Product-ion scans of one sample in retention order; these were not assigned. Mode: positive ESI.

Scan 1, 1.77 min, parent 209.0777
strong (>30%): 209.0802
medium (5-30%): 99.0450 99.0856 111.0411 130.0967 138.0437 150.0829 169.1257 180.0701 182.0083 191.0788 192.1141 196.0703 199.0542

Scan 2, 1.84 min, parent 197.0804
strong (>30%): 151.0402 197.0781
medium (5-30%): 109.0623 125.0614 135.0856 140.0456 151.0772 158.9671 169.0233 179.0676 179.1074
weak (<5%): 152.0418 180.1152 190.9891

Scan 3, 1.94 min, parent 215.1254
strong (>30%): 215.1253
medium (5-30%): 79.0521 143.1082 155.0676 157.0431 180.0753 186.0650 196.1026 197.1179
weak (<5%): 97.1002 116.1031 134.9987 141.8470 192.9993

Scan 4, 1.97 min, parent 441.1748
strong (>30%): 441.1727
medium (5-30%): 123.0434 170.0980 174.0953 177.1162 259.0706 263.0213 310.1873 385.1095 399.0662 404.2194 422.1521 439.1404
weak (<5%): 431.2145

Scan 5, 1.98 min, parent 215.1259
strong (>30%): 215.1257
medium (5-30%): 87.0432
weak (<5%): 84.9594 120.0579 121.0579 139.0835 153.1060 155.0556 155.0921 163.0808 168.0669 180.0813 199.1550 213.1060

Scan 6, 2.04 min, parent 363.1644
strong (>30%): 363.1631
medium (5-30%): 305.1547
weak (<5%): 82.0653 87.0460 112.0908 125.0643 138.0520 163.1128 181.0532 191.0580 193.0925 217.0786 232.0412 361.0909

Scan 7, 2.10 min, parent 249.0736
strong (>30%): 150.0321 209.0792 229.0678 231.0740 233.0607 249.0776
medium (5-30%): 87.0600 143.0845 184.0980 189.0592 197.1153 201.0560 225.0636 228.8734

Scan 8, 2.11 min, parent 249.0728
strong (>30%): 107.0829 134.0748 142.0478 157.0444 169.0225 170.1238 176.1060 177.1110 180.0744 213.1103 214.1522 215.1245 227.0773 233.0329

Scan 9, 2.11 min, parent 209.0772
strong (>30%): 209.0782
medium (5-30%): 87.0470 110.9945 121.0698 133.1004 133.9735 145.0993 149.1343 153.0536 173.1423 177.0510 191.1129 199.0694 205.0265

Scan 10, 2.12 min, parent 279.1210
strong (>30%): 279.1231
medium (5-30%): 123.0772 136.0617 146.0960 165.0188 179.1055 218.1366 220.1151 221.0892 227.0619 234.0882 235.1367 249.1169 261.1123

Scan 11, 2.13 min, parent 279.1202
strong (>30%): 279.1205
weak (<5%): 99.0450 135.0410 156.0177 163.0959 180.0434 181.0540 184.0545 204.0491 205.0800 221.0641 224.1380 248.0849 256.3114

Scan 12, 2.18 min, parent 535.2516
strong (>30%): 279.1206
medium (5-30%): 280.1250 281.1345
weak (<5%): 277.1056 283.1470

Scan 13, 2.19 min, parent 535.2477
strong (>30%): 279.1200
medium (5-30%): 280.1211 281.1370 283.1520
weak (<5%): 267.1172 267.1498 271.0273 277.1044 282.1430

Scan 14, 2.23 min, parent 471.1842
strong (>30%): 471.1800
medium (5-30%): 147.0440 155.0325 165.1146 185.0448 191.0835 230.0239 232.0758 234.0895 284.1542 288.9973 356.1069 409.0967 469.1586

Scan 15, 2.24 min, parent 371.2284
strong (>30%): 89.0607 133.0851 177.1150 371.2297
medium (5-30%): 107.0664 185.1221 207.1428 221.1413 256.1460 265.1577 284.0709 303.0699 327.2019 369.1976

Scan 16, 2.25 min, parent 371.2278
strong (>30%): 89.0608 133.0870 177.1116 371.2292
medium (5-30%): 134.0871 161.1019 221.1386 239.1481 265.1627 283.1778 291.0914 312.1286 314.1403 369.1307

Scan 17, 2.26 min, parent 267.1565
strong (>30%): 267.1538
medium (5-30%): 121.0591 144.0503 161.0934 183.0997 186.0746 189.0542 191.1120 198.9950 205.0759 231.1028 245.0726 249.1362 250.1116

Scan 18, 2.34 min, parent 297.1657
strong (>30%): 297.1676
medium (5-30%): 88.9599 99.0438 107.0869 121.0403 130.0109 179.0317 181.0497 198.0176 207.0984 227.1226 235.1248 257.0296 285.1103

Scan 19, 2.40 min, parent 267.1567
strong (>30%): 267.1583
medium (5-30%): 80.0523 128.0613 153.0919 161.1309 164.0852 185.1015 207.0952 214.1304 249.1397 260.0204
weak (<5%): 223.9989 238.1088 250.1707

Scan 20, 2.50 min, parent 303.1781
strong (>30%): 303.1786
medium (5-30%): 136.9378 144.0354 145.0623 151.0780 186.0704 190.1241 193.0891 212.0676 218.9952 261.1088 279.0117 281.0886 287.1785

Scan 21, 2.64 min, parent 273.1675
strong (>30%): 273.1672
medium (5-30%): 149.0961 231.0986 254.1163
weak (<5%): 112.0866 153.0012 164.0031 182.0478 231.0627 238.0741 244.0427 251.8810 255.1553 258.0816

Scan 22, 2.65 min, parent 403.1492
strong (>30%): 113.0706
medium (5-30%): 114.0753 151.0378 180.0803 193.0126 217.0844 223.0746 250.1171 311.1255 351.1217 367.0811 368.1284 387.1006 401.2628

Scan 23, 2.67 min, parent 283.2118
strong (>30%): 112.0865 283.2126
medium (5-30%): 80.0223 123.0415 156.0135 167.0673 172.1311 181.0544 225.1067 251.1320 255.0312 265.0677 267.1699 268.1677

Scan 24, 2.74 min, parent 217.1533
strong (>30%): 189.0916 217.1557
medium (5-30%): 87.0539 100.0400 117.0617 131.0829 142.1235 159.0682 174.0696 175.0671 178.0731 185.1276 201.0880 207.0874

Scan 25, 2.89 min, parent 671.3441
strong (>30%): 671.3461
medium (5-30%): 394.1924 613.3398 614.3420 669.1600 669.3519
weak (<5%): 133.0870 145.0616 191.0544 305.1463 393.2429 482.1116 577.2079 668.3954

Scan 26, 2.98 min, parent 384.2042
strong (>30%): 384.2029
medium (5-30%): 123.0424 381.6935 382.1971
weak (<5%): 89.0592 133.0893 142.0439 210.1187 230.1537 249.1162 291.1309 301.1218 304.1550 381.1940

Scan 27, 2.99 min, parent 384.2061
strong (>30%): 384.2052
medium (5-30%): 166.0916 381.6989
weak (<5%): 90.0683 102.0664 123.0417 177.9968 242.1713 253.1005 331.1868 353.1497 359.6874 382.1935 382.2231

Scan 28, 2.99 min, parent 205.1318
strong (>30%): 205.1333
medium (5-30%): 95.0842 99.0236 119.0514 125.1036 130.0380 131.0744 143.0894 145.0210 145.0643 155.1074 165.0205 178.1225 183.0316

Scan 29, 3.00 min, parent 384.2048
strong (>30%): 384.2028
medium (5-30%): 188.1092 381.6969
weak (<5%): 87.0440 89.0606 169.0763 178.0673 217.1028 223.0941 225.1043 245.1088 342.0748 373.2107 382.1947

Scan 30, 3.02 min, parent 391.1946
strong (>30%): 391.1981
medium (5-30%): 89.0594 151.0354 155.0975 177.1077 182.0796 188.1013 219.1013 375.1482 388.6916 389.1801 389.2119
weak (<5%): 167.0675 199.1247

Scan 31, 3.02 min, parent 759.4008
strong (>30%): 759.3983
medium (5-30%): 181.0432 283.1423 403.0594 415.1265 418.0992 431.1815 473.2607 664.7066 672.6284 701.3855 702.3979 745.1987 757.2900

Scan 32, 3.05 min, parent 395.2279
strong (>30%): 89.0604 133.0844 144.0784 166.0911 177.1123 188.1016 210.1180
medium (5-30%): 102.0678 152.0414 232.1288 283.1765 393.1875 393.2212 395.2320

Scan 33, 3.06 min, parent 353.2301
strong (>30%): 353.2292
medium (5-30%): 137.0300 274.1084 335.2227 351.2156
weak (<5%): 125.0967 131.0831 200.0587 235.1298 250.0892 281.0838 291.2070 333.2048 336.2210

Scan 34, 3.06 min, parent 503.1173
strong (>30%): 365.0841 503.1170
medium (5-30%): 149.0621 175.0744 181.0475 209.0907 212.0634 263.0956 293.1526 313.1306 325.0903 353.1279 383.0983 388.1474

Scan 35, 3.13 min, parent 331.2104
strong (>30%): 331.2087
medium (5-30%): 329.1948
weak (<5%): 87.0430 99.0403 104.0714 124.0743 150.0725 159.0649 179.0320 181.0479 235.0883 262.0574 277.1876 283.1176

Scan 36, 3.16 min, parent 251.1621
strong (>30%): 251.1598
medium (5-30%): 133.0644 135.0211 190.1701 210.1261 213.1138
weak (<5%): 97.1008 101.0584 117.0900 163.0776 168.0762 177.1279 227.0228 234.1418

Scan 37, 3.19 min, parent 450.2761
strong (>30%): 89.0604 133.0856 155.0986 177.1118
medium (5-30%): 80.0544 102.0663 124.0803 146.0902 168.1045 199.1234 221.1345 243.1518 265.1646 450.2790

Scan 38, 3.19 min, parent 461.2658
strong (>30%): 89.0606 133.0858 144.0769 166.0927 177.1119 188.0981 210.1185
medium (5-30%): 87.0475 221.1342 232.1268 234.0845 254.1422 265.1658 459.1530

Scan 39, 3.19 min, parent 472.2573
strong (>30%): 472.2565
medium (5-30%): 89.0591 133.0865 232.1280 461.2638 461.7626 469.2489 469.7490 470.2519
weak (<5%): 144.0782 166.0909 188.1036 210.1180 276.1585

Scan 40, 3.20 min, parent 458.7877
strong (>30%): 89.0605 133.0861 177.1131 457.2372
medium (5-30%): 144.0751 155.1008 166.0907 188.1000 195.1009 210.1123 221.1398 265.1664 450.2715 457.1364

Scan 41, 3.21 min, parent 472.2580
strong (>30%): 472.2588
medium (5-30%): 89.0614 133.0869 177.1089 188.1049 210.1141 254.1421 462.2676 469.2455 469.7517 470.2487
weak (<5%): 144.0739 166.0924 461.7575

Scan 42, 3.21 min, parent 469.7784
strong (>30%): 89.0583 133.0822 151.0697 166.0941 177.1295 188.1042 195.0943 210.1181 307.1362 461.2678 467.2561
medium (5-30%): 169.1082 177.1130 196.0888

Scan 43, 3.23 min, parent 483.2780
strong (>30%): 89.0578 133.0852 177.1143 188.1024 210.1142
medium (5-30%): 144.0834 166.0941 167.0726 199.1273 221.1395 223.0919 243.1523 254.1480 481.2753

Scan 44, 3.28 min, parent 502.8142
strong (>30%): 89.0605 133.0866 144.0780 177.1123 210.1165 221.1359 243.1504 501.2634
medium (5-30%): 87.0424 102.0668 166.0886 188.1026 199.1228 494.8022

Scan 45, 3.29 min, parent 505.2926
strong (>30%): 89.0599 133.0872 144.0769 166.0918 177.1105 188.1042 210.1169 232.1274
medium (5-30%): 155.1003 221.1379 254.1438 279.0834 503.2404 505.2918

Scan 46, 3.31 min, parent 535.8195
strong (>30%): 89.0604 133.0863 527.3086 535.8146
medium (5-30%): 137.0615 167.0729 205.0219 249.0688 254.1441 325.1670 401.1320 450.7053 527.8101 528.3109

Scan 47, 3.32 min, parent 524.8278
strong (>30%): 89.0593 133.0865 177.1084 188.1048 523.2740
medium (5-30%): 87.0418 144.0715 155.0994 166.0897 210.1129 232.1314 257.1406 300.1207 524.8333

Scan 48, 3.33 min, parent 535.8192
strong (>30%): 87.0466 89.0591 133.0861 289.8403 317.7055 497.1611 527.2957 527.8115 535.8187
medium (5-30%): 144.0800 181.0524 237.0635 377.8403 514.9409

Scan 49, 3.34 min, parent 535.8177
strong (>30%): 89.0604 133.0885 166.0902 210.1162 221.1330 254.1436 527.3060 527.8129
medium (5-30%): 175.1168 177.1113 232.1271 233.1057 276.1562 306.9936

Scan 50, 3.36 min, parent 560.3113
strong (>30%): 560.3076
medium (5-30%): 89.0603 133.0879 549.3276 549.8140 557.3026 557.8251 558.3242
weak (<5%): 146.0987 166.0920 177.1131 213.0679 232.1342 254.1416

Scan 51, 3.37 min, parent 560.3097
strong (>30%): 560.3109
medium (5-30%): 166.0911 188.1079 349.1833 549.3332 557.3090 557.8101 558.3196
weak (<5%): 155.0992 177.1108 232.1279 549.8210 550.3143 558.2796

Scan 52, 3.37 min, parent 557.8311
strong (>30%): 87.0455 89.0591 93.0708 133.0831 232.1310 247.0806 254.1392 317.0970 546.8441 549.3136 549.8177 555.3168 556.2201 556.2808

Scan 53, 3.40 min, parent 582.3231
strong (>30%): 582.3233
medium (5-30%): 89.0582 177.1120 184.0712 357.1332 571.3341 579.3141 579.8441 580.3142
weak (<5%): 133.0867 137.0634 167.0674 175.0767 571.8306

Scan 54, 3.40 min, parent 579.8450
strong (>30%): 89.0595 133.0881 184.0756 209.0854 232.1333 571.3315 571.8312 579.8438
medium (5-30%): 188.1063 221.1357 229.0753 320.1853 409.1771 412.1476

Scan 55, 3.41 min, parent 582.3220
strong (>30%): 582.3197
medium (5-30%): 89.0608 339.1187 579.3079 579.8176 580.3097 580.3615
weak (<5%): 133.0867 144.0805 177.0604 181.0479 184.0696 248.0774 345.1010

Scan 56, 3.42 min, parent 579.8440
strong (>30%): 89.0602 133.0837 177.1138 232.1280 359.1205 527.8143 569.3470 571.3295 571.8396 572.3300 577.2966 579.8383
medium (5-30%): 184.0773 243.1497

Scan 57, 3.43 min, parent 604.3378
strong (>30%): 604.3320
medium (5-30%): 133.0839 166.0903 177.1117 232.1319 412.1443 593.3457 601.3091 601.8058 601.8658 602.3637
weak (<5%): 552.3105 572.3384 593.8483

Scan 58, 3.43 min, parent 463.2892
strong (>30%): 463.2882
medium (5-30%): 99.0471 125.0984 167.0981 171.1134 213.0430 246.9925 273.0665 301.0905 339.1067 362.6709 377.2099 379.1396 461.2446

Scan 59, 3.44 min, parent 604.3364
strong (>30%): 604.3359
medium (5-30%): 593.3419 593.8500 594.3449 601.3328 601.8596 602.3564
weak (<5%): 89.0607 188.1037 267.1700 393.1166 410.1402 447.1159 601.9041

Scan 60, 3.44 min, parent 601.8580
strong (>30%): 89.0589 133.0854 177.1132 593.8232 601.8505
medium (5-30%): 183.1037 210.1088 214.0878 254.1391 276.1529 593.3491 599.3221 599.8658 600.2874

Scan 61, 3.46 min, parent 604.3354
strong (>30%): 89.0607 133.0845 604.3333
medium (5-30%): 80.0569 177.1118 181.0522 199.1195 359.1449 585.1949 593.3573 593.8482 601.3231 601.8593 602.3679

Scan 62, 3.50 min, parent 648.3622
strong (>30%): 648.3610
medium (5-30%): 89.0613 133.0849 167.0430 177.1126 184.0724 188.1055 251.0834 429.0686 435.2276 637.3712 639.6364 645.8773 646.3790

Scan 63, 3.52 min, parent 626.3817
strong (>30%): 623.0316
medium (5-30%): 177.1167 541.0040 559.0194 622.0293 624.0359
weak (<5%): 133.0995 245.9366 270.9229 287.9455 393.9720 412.9762 477.9906 539.9928

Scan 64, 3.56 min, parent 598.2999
strong (>30%): 184.0743 598.3013
medium (5-30%): 135.0815 167.0644 185.0787 267.1572 305.1413 363.0689 555.1044 591.2474 595.3529 596.2408 596.3105 596.3694

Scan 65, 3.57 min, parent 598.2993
strong (>30%): 184.0726 598.2959
medium (5-30%): 193.0889 495.7308 516.1213 595.3646
weak (<5%): 124.9985 167.0664 183.0969 191.0709 227.0521 268.1565 279.1169 519.1448

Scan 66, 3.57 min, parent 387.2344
strong (>30%): 387.2355
medium (5-30%): 162.0669 167.0713 185.1303 189.0854 217.0831 261.1217 275.1232 351.1198 385.2077
weak (<5%): 93.0687 123.1161 189.0583 313.0658

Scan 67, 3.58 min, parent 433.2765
strong (>30%): 433.2779
medium (5-30%): 431.2320
weak (<5%): 81.0688 146.0410 204.0096 226.1556 265.1032 331.2148 350.1978 355.1844 371.2286 403.1142 409.1232 417.2734

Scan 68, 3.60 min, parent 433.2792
strong (>30%): 433.2762
weak (<5%): 135.0429 155.0996 191.1025 195.0641 243.1585 255.0133 260.0980 339.0857 340.1325 354.1645 393.0511 413.2086 431.2383

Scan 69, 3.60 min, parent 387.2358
strong (>30%): 387.2338
medium (5-30%): 83.0502 119.0182 167.0743 191.0860 227.0566 231.0553 280.1239 288.1226 292.1181 317.1356 351.1353 368.1825
weak (<5%): 191.1110

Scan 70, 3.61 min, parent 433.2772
strong (>30%): 433.2775
weak (<5%): 97.0255 155.1036 163.0743 167.0699 202.1066 208.0066 233.0818 261.0968 275.0773 298.2083 345.1749 414.1390 431.2635

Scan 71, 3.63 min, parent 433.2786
strong (>30%): 433.2768
medium (5-30%): 431.2563
weak (<5%): 125.0921 129.1064 167.0697 225.0774 249.0750 255.1724 261.1026 274.1481 341.1471 397.1154 416.6987 431.2200

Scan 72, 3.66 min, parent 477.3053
strong (>30%): 477.3051
medium (5-30%): 221.1388 475.2505 475.2866
weak (<5%): 102.0654 155.1035 203.0861 249.1219 285.1050 287.0796 293.1740 297.1064 315.1877 336.1595

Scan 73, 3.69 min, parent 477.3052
strong (>30%): 251.1656 477.3024
medium (5-30%): 457.2018 475.2682
weak (<5%): 139.0152 165.0784 205.0259 228.1012 251.1238 252.1257 252.1729 269.1506 323.1822 445.2195

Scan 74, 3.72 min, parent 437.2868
strong (>30%): 435.2675 437.2876
medium (5-30%): 125.0945 137.0459 141.0787 183.0949 205.0480 284.1541 343.1202 344.1619 377.2256 434.9120 435.1945 435.2362

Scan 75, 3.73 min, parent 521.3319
strong (>30%): 521.3311
medium (5-30%): 179.1072 223.0894 333.2105 519.2632 519.3064
weak (<5%): 195.9937 210.1148 259.0728 328.1875 363.1071 369.1279 374.1354 473.5463

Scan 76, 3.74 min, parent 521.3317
strong (>30%): 521.3301
medium (5-30%): 107.0882 217.0945 265.0510 290.1299 313.2162 368.1544 385.1018 433.1640 475.1546 504.2734 519.2873
weak (<5%): 127.0726 519.3697

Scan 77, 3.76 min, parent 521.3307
strong (>30%): 521.3306
medium (5-30%): 107.0504 163.0316 193.0924 201.0859 281.1457 309.1616 378.1613 401.1220 430.1833 469.1461 519.2925 519.3308 519.8249

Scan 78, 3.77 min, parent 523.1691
strong (>30%): 521.3306
medium (5-30%): 149.0679 154.0324 156.0133 165.0157 203.0740 295.1295 312.9563 328.0313 329.1298 357.1318 413.1473 521.2567 523.1735

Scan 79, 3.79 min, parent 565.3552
strong (>30%): 565.3594
medium (5-30%): 147.0529 167.0706 168.0808 177.1188 191.0746 230.9210 290.1061 305.1610 313.0623 355.1023 475.1783 563.2836 563.3563

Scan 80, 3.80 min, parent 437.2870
strong (>30%): 437.2888
medium (5-30%): 435.2700
weak (<5%): 83.0458 89.0555 102.0678 181.0992 225.1089 244.1035 266.1776 276.1461 288.0879 339.0407 370.9764 411.1602

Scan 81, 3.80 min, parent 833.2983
strong (>30%): 831.2762 833.2981
medium (5-30%): 175.0366 191.0691 207.0645 275.1221 379.1329 409.1265 409.2287 461.2559 523.1710 634.1873 636.2330 831.2071

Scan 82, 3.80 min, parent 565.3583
strong (>30%): 565.3548
medium (5-30%): 166.0574 171.0511 181.0433 182.0846 200.0833 201.0654 287.1288 355.1111 358.1278 370.7262 371.1467 372.1601 373.1240

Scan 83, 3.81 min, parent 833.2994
strong (>30%): 831.2815 833.2989
medium (5-30%): 175.0332 192.0846 205.0481 210.1598 309.1684 385.1140 387.1430 477.1229 523.7095 557.2416 559.1766 830.3053

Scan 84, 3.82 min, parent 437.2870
strong (>30%): 437.2909
medium (5-30%): 417.2572 419.2738 435.2289 435.2742
weak (<5%): 198.0994 199.1013 281.1294 341.0976 381.1142 391.0700 392.2127 420.2817 432.1549

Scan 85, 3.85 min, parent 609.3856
strong (>30%): 609.3802
medium (5-30%): 140.1100 167.0683 184.0762 246.1150 281.1526 310.0912 353.1073 355.1131 410.1348 423.1373 607.2208 607.2982 607.3522

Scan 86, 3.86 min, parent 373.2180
strong (>30%): 373.2210
medium (5-30%): 170.0768 371.2177 371.2459
weak (<5%): 139.0796 147.1149 184.1195 199.0348 218.1152 221.0938 295.1194 309.1427 347.0345 358.0121

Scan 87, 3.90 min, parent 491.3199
strong (>30%): 491.3185
medium (5-30%): 130.0218 143.1034 167.0581 192.1826 221.0479 281.8029 293.0944 315.2276 349.1860 489.2396 489.2939
weak (<5%): 212.0993 368.6625

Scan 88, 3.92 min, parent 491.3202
strong (>30%): 491.3191
medium (5-30%): 489.2486 489.2723
weak (<5%): 171.1151 179.0780 185.1104 185.1315 211.1496 369.2047 399.2471 435.2133 449.9886 472.2231 489.1711

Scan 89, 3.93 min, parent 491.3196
strong (>30%): 491.3190
weak (<5%): 115.0857 158.0581 166.0901 213.0756 272.9969 279.0970 405.8674 456.6880 475.3052 488.2888 488.3118 489.2492 489.2717

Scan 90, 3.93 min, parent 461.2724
strong (>30%): 461.2720
medium (5-30%): 121.0669 134.0684 149.0618 163.1172 171.0859 234.1191 247.0883 248.0907 275.1441 389.2600 404.3364 443.1991 459.2766

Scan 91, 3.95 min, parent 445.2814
strong (>30%): 445.2759
medium (5-30%): 248.0938 261.1850 409.2233 427.1753 443.1691 443.2110
weak (<5%): 138.1385 156.1116 184.0668 187.0995 230.0928 267.2621 358.2554
